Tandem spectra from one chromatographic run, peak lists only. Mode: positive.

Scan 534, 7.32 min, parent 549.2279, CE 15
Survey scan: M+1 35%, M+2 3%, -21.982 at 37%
strong (>30%): 373.197 375.216
medium (5-30%): 144.934 147.119 149.132 157.018 167.995 171.080 181.087 185.061 215.051 215.175 229.108 241.112 254.312 275.121 288.058 331.172 341.151 348.141 358.282 367.092 373.187 373.238 374.157 374.194 375.243 375.254 376.253 387.881 392.820 454.262 466.076 491.160 534.224 549.235

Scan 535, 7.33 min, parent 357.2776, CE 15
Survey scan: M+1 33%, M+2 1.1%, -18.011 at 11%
strong (>30%): 107.047 119.082 120.083 127.054 131.088 145.068 147.118 153.068 159.116 160.110 161.057 163.110 169.019 175.076 187.151 194.100 195.100 196.112 201.126 208.844 210.209 222.111 223.109 233.092 234.117 243.012 257.116 287.127 297.139 297.151 298.208 303.148 342.201 343.190 343.202 357.273

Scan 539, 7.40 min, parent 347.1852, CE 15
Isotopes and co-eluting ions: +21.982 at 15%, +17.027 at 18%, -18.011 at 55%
strong (>30%): 103.059 135.079 144.088 145.100 152.957 157.067 159.041 169.033 173.130 175.956 176.073 178.055 189.129 195.067 201.094 202.978 205.054 206.116 223.030 229.089 229.191 233.159 245.111 260.099 262.114 265.110 269.048 269.114 277.142 279.122 304.134 323.156
medium (5-30%): 173.071 176.037 212.009 217.096

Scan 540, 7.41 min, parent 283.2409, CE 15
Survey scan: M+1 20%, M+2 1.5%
strong (>30%): 102.033 105.073 119.076 128.064 129.072 131.087 133.075 133.103 134.099 138.065 141.064 145.063 147.012 149.095 156.053 159.113 170.111 179.084 184.881 187.149 189.129 195.080 195.121 200.116 201.024 203.109 207.140 211.088 213.122 219.067 237.090 237.186 239.100 257.094 265.101 266.097

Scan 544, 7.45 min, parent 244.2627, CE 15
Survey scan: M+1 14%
strong (>30%): 107.061 117.059 129.068 130.906 132.082 141.068 142.079 161.135 165.088 170.102 175.111 177.128 185.089 187.106 187.112 187.147 189.117 191.001 228.074
medium (5-30%): 147.117 153.075 158.067 170.056 187.042 196.248 217.093 220.141

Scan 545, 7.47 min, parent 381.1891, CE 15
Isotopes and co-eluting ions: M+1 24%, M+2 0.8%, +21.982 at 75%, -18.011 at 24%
strong (>30%): 105.071 106.075 107.909 112.990 115.976 153.016 153.090 157.095 159.081 183.110 187.072 191.070 192.863 198.060 207.140 210.913 216.009 216.083 223.147 227.853 235.130 240.833 243.097 247.086 250.131 253.101 256.135 277.146 291.109 303.053 321.058 322.312 323.195 345.209 359.968 362.077

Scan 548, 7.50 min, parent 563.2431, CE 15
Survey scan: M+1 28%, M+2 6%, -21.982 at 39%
strong (>30%): 387.216 563.247
medium (5-30%): 231.062 253.970 272.957 301.140 321.082 337.046 350.166 353.748 369.196 369.206 387.205 387.247 387.276 388.222 389.229 391.246 391.710 413.047 425.187 430.155 433.125 447.360 471.278 472.279 516.357 517.274 517.373 530.529 547.679 556.831 563.239
weak (<5%): 236.907 346.764 430.764

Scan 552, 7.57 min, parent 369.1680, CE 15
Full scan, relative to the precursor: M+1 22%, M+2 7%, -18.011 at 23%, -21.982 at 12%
strong (>30%): 109.062 111.934 116.094 124.047 126.859 137.889 161.132 174.853 175.070 181.219 182.075 182.823 197.062 199.904 202.129 216.260 222.170 229.088 229.118 231.201 235.077 240.026 259.280 261.759 275.123 279.053 281.244 286.074 298.287 301.176 326.028 330.890 333.148 351.159 356.866 363.845

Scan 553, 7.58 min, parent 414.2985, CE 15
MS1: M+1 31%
strong (>30%): 105.069 117.073 129.072 131.084 143.091 155.082 160.125 163.146 165.020 173.134 177.965 186.140 195.110 206.876 217.034 217.162 219.149 229.777 231.091 242.030 255.172 279.155 295.897 302.140 319.766 321.265 327.021 333.191 334.156 339.273 341.279 342.233 362.166 381.199 384.222 406.914

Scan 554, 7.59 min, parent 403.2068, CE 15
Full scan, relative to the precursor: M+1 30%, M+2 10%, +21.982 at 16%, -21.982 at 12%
strong (>30%): 213.024 218.089 319.149 403.208
medium (5-30%): 115.055 145.100 165.070 172.089 178.099 187.039 191.016 205.004 215.987 245.081 253.121 259.814 277.020 280.157 281.052 288.125 289.180 293.144 299.238 309.128 318.115 319.704 321.115 323.165 324.138 325.156 343.174 346.194 369.184 385.199 387.217 388.209

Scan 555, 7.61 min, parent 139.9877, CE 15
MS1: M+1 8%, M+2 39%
strong (>30%): 139.057

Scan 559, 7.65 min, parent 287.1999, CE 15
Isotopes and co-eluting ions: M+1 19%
strong (>30%): 105.109 115.053 117.071 118.844 134.095 144.096 148.114 151.061 153.989 163.078 165.073 166.072 169.100 171.124 173.060 176.081 181.060 185.132 190.965 192.112 195.219 199.148 202.059 202.098 203.004 204.982 206.188 212.059 215.178 242.085 245.087 249.088 253.192 259.277 266.980 284.088

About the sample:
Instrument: Waters SYNAPT G2-S
